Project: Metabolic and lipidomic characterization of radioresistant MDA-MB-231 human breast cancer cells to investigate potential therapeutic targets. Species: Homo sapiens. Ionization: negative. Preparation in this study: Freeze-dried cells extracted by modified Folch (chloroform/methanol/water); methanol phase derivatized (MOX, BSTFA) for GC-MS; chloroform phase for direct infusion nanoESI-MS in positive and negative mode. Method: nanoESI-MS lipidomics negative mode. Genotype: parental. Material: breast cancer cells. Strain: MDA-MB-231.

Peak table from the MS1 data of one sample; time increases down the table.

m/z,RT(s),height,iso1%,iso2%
1014.6,90,2.7e3,-,-
761.3,90,6.4e3,-,-
836.5,90,3.9e3,-,-
774.8,90,3.4e3,-,-
630.8,90,3.4e3,-,-
617.9,90,3.3e3,-,-
1068.3,90,3.2e3,-,-
783.5,90,3.1e3,-,-
523.1,90,2.4e3,-,-
599.4,90,3.1e3,-,-
718.6,90,5.5e3,64,-
810.3,90,4.1e3,-,-
617.0,90,3.7e3,-,-
762.7,90,3.5e3,46,-
640.0,90,3.3e3,-,-
613.7,90,3.0e3,-,-
578.7,90,2.8e3,-,-
621.0,90,2.7e3,-,-
598.4,90,2.6e3,-,-
568.2,90,6.1e3,-,-
624.1,90,2.5e3,-,-
606.7,91,4.6e3,-,-
776.6,91,3.4e3,59,-
630.4,91,3.1e3,-,-
512.3,91,2.6e3,-,-
622.0,91,2.4e3,-,-
790.4,91,5.0e3,-,-
578.2,91,4.9e3,-,-
864.7,91,4.7e3,-,-
834.4,91,3.9e3,-,-
774.6,91,3.7e3,-,-
777.5,91,2.6e3,-,-
862.7,91,2.5e3,-,-
886.6,91,6.7e3,-,-
837.6,91,4.0e3,62,-
540.2,91,3.7e3,-,-
746.5,91,3.1e3,-,-
634.4,91,2.6e3,-,-
818.5,91,5.9e3,-,-
758.2,91,5.2e3,-,-
596.5,91,4.8e3,-,-
567.8,91,3.7e3,-,-
749.6,91,3.2e3,-,-
631.0,91,3.2e3,-,-
884.5,91,2.8e3,-,-
596.8,91,2.5e3,-,-
558.5,91,6.0e3,-,-
588.8,91,5.4e3,-,-
568.3,91,4.9e3,-,-
784.6,91,3.2e3,-,-
859.5,91,2.6e3,-,-
534.3,91,5.5e3,-,-
789.7,91,5.5e3,-,-
887.3,91,4.0e3,-,-
593.4,91,4.0e3,-,-
831.7,91,3.8e3,78,-
632.9,91,3.7e3,-,-
550.0,91,3.7e3,-,-
630.2,91,2.8e3,-,-
634.1,91,2.6e3,-,-
790.3,91,4.9e3,69,-
745.6,91,2.9e3,-,-
509.9,91,2.8e3,-,-
658.5,91,2.5e3,-,-
539.2,92,6.7e3,-,-
593.9,92,6.5e3,-,-
610.5,92,5.5e3,-,-
776.6,92,3.9e3,-,-
1012.5,92,2.9e3,-,-
556.3,92,2.8e3,-,-
579.4,92,2.5e3,-,-
648.2,92,2.4e3,-,-
612.3,92,4.5e3,-,-
592.3,92,4.2e3,-,-
576.0,92,3.5e3,-,-
618.1,92,3.1e3,-,-
533.8,92,2.7e3,-,-
634.6,92,2.6e3,-,-
582.3,92,5.4e3,-,-
808.7,92,5.1e3,-,-
534.0,92,4.5e3,-,-
510.6,92,4.1e3,52,-
533.4,92,3.4e3,-,-
580.9,92,3.3e3,-,-
750.5,92,2.7e3,-,-
818.6,92,6.2e3,73,-
836.5,92,4.7e3,-,-
833.7,92,4.0e3,-,-
510.2,92,3.7e3,-,-
579.1,92,2.9e3,-,-
596.2,92,6.0e3,-,-
748.3,92,3.6e3,-,-
844.5,92,3.5e3,-,-
551.4,92,2.9e3,-,-
609.9,92,6.2e3,-,-
538.6,92,4.4e3,-,-
578.5,92,3.5e3,-,-
577.3,92,3.2e3,-,-
883.7,92,3.0e3,-,-
721.5,92,2.9e3,-,-
